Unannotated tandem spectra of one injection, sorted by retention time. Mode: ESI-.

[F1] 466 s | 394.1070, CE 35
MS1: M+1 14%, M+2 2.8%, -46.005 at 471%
235.8431, 228
279.1320, 86
347.9788, 999
356.8335, 165

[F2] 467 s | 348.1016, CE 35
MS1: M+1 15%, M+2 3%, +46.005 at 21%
207.0534, 999
304.0858, 780

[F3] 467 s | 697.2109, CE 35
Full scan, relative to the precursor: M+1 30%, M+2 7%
207.1026, 741
290.8448, 31
304.0032, 422
347.2448, 322
348.0482, 999
377.2392, 126
387.9655, 102
503.9510, 51
592.8658, 113
619.2160, 87
638.4200, 43
650.7027, 45
652.7771, 61

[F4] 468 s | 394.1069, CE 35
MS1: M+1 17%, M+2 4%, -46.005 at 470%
220.0904, 81
331.0450, 92
347.8306, 999
358.8741, 136
375.8673, 125

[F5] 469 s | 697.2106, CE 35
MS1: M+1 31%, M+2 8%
207.1735, 312
270.1870, 78
304.2218, 328
347.7511, 999
416.2380, 33
515.3513, 43
581.9880, 78
592.9899, 206
618.9338, 67
651.5612, 47

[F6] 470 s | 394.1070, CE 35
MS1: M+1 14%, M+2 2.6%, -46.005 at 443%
206.9673, 72
214.8113, 90
346.0732, 71
347.8045, 999
375.3462, 78

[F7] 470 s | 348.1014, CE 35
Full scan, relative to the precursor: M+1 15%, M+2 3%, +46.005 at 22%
207.1328, 999
304.0801, 847

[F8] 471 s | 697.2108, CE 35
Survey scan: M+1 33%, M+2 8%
206.9309, 357
304.1382, 395
347.7441, 999
453.3757, 37
515.4565, 33
538.1503, 44
541.1709, 44
592.9078, 251
638.7319, 38
650.7893, 40
652.6601, 48
653.3268, 80

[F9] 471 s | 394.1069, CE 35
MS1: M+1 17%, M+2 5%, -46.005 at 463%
348.0440, 999
349.8544, 102
356.0546, 66

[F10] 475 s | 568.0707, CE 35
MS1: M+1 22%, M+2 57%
207.0595, 999
219.0212, 89
304.1359, 358
348.0759, 990

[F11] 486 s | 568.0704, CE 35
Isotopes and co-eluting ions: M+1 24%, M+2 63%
207.0425, 448
218.7905, 49
304.1339, 238
347.8508, 999

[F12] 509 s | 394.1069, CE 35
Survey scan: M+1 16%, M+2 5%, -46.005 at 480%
347.9621, 999

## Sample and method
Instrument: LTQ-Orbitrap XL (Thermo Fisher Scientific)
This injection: blank or medium control
Data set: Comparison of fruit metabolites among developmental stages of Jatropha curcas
